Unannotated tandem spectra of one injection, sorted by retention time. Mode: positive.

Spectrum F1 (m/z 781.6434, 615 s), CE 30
mz,intensity
184.0732,100

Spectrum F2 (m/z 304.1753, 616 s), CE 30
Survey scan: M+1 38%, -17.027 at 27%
mz,intensity
92.2334,85
99.2153,79
153.8007,100
249.1415,100

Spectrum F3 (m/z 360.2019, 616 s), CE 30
mz,intensity
69.6020,96
76.8744,86
81.7419,99
134.0376,100

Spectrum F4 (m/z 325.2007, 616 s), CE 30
mz,intensity
52.1721,89
57.6577,88
67.4882,95
89.3267,98
114.0992,93
123.0799,100
150.2119,94

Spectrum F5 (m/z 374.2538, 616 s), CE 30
mz,intensity
56.0635,92
73.0124,100
117.9019,98
271.8579,91

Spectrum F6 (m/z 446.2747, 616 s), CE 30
mz,intensity
59.1700,82
101.3865,85
106.8981,100
120.4744,73
167.1180,90
231.0925,87

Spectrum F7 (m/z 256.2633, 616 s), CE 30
mz,intensity
95.5435,20
168.9952,17
187.4426,17
256.2636,100

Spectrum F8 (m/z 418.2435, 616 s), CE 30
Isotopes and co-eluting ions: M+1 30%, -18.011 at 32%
mz,intensity
64.0084,83
75.6383,99
104.5995,95
217.1459,100

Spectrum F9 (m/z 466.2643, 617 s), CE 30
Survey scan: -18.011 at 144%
mz,intensity
51.4146,66
65.9890,88
68.5095,86
75.9976,73
106.7806,84
309.6223,100

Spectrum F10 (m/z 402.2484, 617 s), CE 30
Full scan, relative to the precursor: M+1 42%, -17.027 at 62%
mz,intensity
78.0319,95
80.0401,97
88.1120,100
150.8397,94

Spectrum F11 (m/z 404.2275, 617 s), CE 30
mz,intensity
51.1214,70
58.4956,69
71.5584,73
73.4161,82
79.5936,76
110.5361,69
112.4671,75
114.0120,100
114.2125,72

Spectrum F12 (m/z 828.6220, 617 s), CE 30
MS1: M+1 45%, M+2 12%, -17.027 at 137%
mz,intensity
184.0731,100
770.5762,5

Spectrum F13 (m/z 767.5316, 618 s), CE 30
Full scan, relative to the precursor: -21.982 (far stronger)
mz,intensity
80.8763,33
83.0850,28
87.1188,25
146.9822,65
184.0738,100
214.9837,28
584.4766,35
599.5008,38
614.4738,30
624.5060,27
626.5144,43

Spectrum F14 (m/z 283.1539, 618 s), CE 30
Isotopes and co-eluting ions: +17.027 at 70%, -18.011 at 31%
mz,intensity
53.9418,99
57.9475,93
64.1118,88
66.8186,97
112.1741,92
232.2086,100

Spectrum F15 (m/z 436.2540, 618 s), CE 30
mz,intensity
70.8890,61
71.0579,64
110.9043,59
149.0237,100

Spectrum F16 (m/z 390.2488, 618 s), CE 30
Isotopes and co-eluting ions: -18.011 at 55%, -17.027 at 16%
mz,intensity
64.9756,15
71.0856,20
85.1102,16
149.0231,100
162.9481,18

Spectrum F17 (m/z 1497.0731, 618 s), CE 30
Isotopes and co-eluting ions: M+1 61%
mz,intensity
184.0520,7
184.0731,100
185.0771,7
493.8012,4
550.9783,4
1138.2114,4
1403.6139,4

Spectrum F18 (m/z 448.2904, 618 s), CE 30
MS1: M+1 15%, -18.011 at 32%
mz,intensity
53.3582,53
58.3495,58
61.2836,65
63.4041,56
67.8891,64
78.4515,56
83.8152,64
88.1121,100
99.0435,77

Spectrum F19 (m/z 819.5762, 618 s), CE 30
mz,intensity
184.0732,100

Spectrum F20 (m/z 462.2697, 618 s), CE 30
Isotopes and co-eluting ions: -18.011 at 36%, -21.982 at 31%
mz,intensity
58.9216,59
88.1124,100
130.9195,57
327.7131,57
360.8105,73

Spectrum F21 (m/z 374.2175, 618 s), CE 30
mz,intensity
55.5250,85
67.7029,82
77.0047,84
112.9509,73
143.6608,76
184.6654,100
238.4110,84

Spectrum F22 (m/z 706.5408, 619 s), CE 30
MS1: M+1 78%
mz,intensity
106.9050,36
184.0732,100
326.7531,36
478.6545,39

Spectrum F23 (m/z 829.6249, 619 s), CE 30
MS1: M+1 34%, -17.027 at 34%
mz,intensity
146.9816,80
184.0731,97
185.0768,10
625.5183,21
647.5002,100
771.4891,35

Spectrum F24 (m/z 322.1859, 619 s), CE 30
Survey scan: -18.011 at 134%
mz,intensity
52.9826,87
54.0146,82
123.0798,100
202.1612,86
291.1000,94

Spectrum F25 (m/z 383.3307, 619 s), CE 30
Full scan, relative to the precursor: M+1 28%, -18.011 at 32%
mz,intensity
214.8920,18
223.1051,22
275.3468,19
290.7854,19
383.3292,100

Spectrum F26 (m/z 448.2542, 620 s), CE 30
mz,intensity
52.9120,65
88.1121,100
97.0647,71
106.1065,65
168.1186,77
210.0825,68
277.7248,77
393.8730,57

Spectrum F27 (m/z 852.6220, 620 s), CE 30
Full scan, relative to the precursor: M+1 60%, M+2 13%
mz,intensity
184.0731,100
794.5629,4

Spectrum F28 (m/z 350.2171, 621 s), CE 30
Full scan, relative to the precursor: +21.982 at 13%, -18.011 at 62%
mz,intensity
57.2625,75
86.6156,90
96.1522,95
110.1306,100
118.3056,76
121.5036,76
165.4262,84
182.8240,87

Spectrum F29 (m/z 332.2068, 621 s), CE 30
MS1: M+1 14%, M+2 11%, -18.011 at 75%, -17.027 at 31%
mz,intensity
60.4739,65
61.1262,64
61.4799,67
64.1128,79
85.4091,68
123.0792,75
128.4762,78
169.0870,100
218.5894,80
269.6809,76
319.9935,94

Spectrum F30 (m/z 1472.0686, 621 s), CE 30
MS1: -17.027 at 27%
mz,intensity
184.0732,100
770.5652,5
808.5810,6

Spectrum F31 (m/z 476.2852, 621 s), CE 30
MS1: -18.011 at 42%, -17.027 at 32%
mz,intensity
59.6678,100
68.8318,77
77.2692,82
87.4282,69
96.2217,77
114.6077,90
164.5482,82
176.2927,89
181.6943,83
184.1466,79
232.7341,78

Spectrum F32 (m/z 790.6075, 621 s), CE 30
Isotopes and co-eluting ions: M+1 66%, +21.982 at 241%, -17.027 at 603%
mz,intensity
184.0729,100
210.0984,10
244.1212,10
390.0997,10

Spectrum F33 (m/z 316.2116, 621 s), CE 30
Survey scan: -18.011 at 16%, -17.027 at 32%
mz,intensity
52.7223,73
60.7434,79
75.7624,93
91.1887,69
91.1961,85
102.0927,67
316.2134,100

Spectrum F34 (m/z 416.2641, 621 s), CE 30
mz,intensity
57.7873,74
79.8467,100
162.0560,88
174.5167,79
230.8719,78
302.0442,77

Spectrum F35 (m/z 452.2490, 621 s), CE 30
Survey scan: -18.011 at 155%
mz,intensity
131.0517,74
133.0868,72
153.1516,70
239.1471,100
385.6544,63
407.2052,74
442.2656,64

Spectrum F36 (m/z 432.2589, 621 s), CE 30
mz,intensity
88.1119,100
118.9461,48
179.8217,52
238.0652,53

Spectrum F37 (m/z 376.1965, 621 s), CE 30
mz,intensity
64.7411,69
88.1122,75
90.8160,76
97.0643,100
200.0834,63

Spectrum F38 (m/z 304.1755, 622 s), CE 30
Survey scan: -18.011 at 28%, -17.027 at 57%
mz,intensity
104.9291,83
113.0599,100
121.1014,94
214.1451,79

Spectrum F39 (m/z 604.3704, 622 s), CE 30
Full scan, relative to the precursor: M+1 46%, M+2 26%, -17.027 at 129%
mz,intensity
128.0683,46
427.2544,100
494.0360,55

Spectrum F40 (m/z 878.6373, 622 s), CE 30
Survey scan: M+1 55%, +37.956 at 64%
mz,intensity
184.0731,100
189.2327,6
355.7723,7
365.7619,7
405.9766,7
502.7372,7
702.0543,9
856.5535,7

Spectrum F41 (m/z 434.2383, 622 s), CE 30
mz,intensity
52.9446,100
88.1123,95
248.8461,94
316.9873,92

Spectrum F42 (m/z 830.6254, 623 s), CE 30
mz,intensity
146.9816,95
184.0731,4
489.2364,4
625.5187,24
647.5005,100
648.5028,17
771.4923,37
772.4952,6

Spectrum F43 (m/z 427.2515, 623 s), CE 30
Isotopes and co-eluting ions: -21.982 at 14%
mz,intensity
59.6748,34
93.7953,41
106.2012,34
154.1961,42
178.5768,36
427.2513,100

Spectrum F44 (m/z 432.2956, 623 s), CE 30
mz,intensity
81.4902,86
88.1121,97
95.7281,87
99.3101,82
157.2563,100
209.2322,85
214.5849,95
298.4578,84
318.1421,83

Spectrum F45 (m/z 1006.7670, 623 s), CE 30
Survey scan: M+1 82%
mz,intensity
123.1166,13
340.3207,71
385.2733,17
507.4640,10
585.3768,12
623.5020,31
1006.7668,100

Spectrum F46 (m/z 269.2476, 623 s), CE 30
mz,intensity
61.9842,63
66.9317,87
70.9256,70
81.9050,85
85.0247,63
89.9750,77
94.0860,67
120.1327,70
124.0659,74
136.0761,81
155.0180,70
175.9333,100
176.0582,77
182.9750,79
202.0067,67
213.1752,61
248.9971,66

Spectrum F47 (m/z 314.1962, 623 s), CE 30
mz,intensity
50.0204,94
58.0805,92
77.0607,96
220.1041,100

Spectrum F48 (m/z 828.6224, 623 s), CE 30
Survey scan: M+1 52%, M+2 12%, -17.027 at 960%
mz,intensity
106.9235,5
184.0730,100
230.0292,5
504.3515,6
770.5661,7

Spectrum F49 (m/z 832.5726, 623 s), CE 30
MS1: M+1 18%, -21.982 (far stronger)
mz,intensity
87.0998,4
146.9816,72
147.9856,6
184.0731,100
626.5242,9
627.5302,13
647.5012,10
648.5056,32
649.5079,64
772.4958,8
773.4973,22
832.5776,16

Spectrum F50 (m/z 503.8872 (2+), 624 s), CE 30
mz,intensity
110.0080,20
151.6484,24
155.0758,21
340.3219,69
385.9655,25
503.8853,100
585.3792,30

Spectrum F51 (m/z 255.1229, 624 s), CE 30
mz,intensity
64.2110,67
66.3234,71
79.3068,83
89.6633,69
93.8155,78
101.0861,68
109.1007,100
131.5022,69
179.1076,74
239.5969,89

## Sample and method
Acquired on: Thermo Orbitrap ID-X Tribrid
Method: positive mode lipidomics, C18
Run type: pooled QC
Sample: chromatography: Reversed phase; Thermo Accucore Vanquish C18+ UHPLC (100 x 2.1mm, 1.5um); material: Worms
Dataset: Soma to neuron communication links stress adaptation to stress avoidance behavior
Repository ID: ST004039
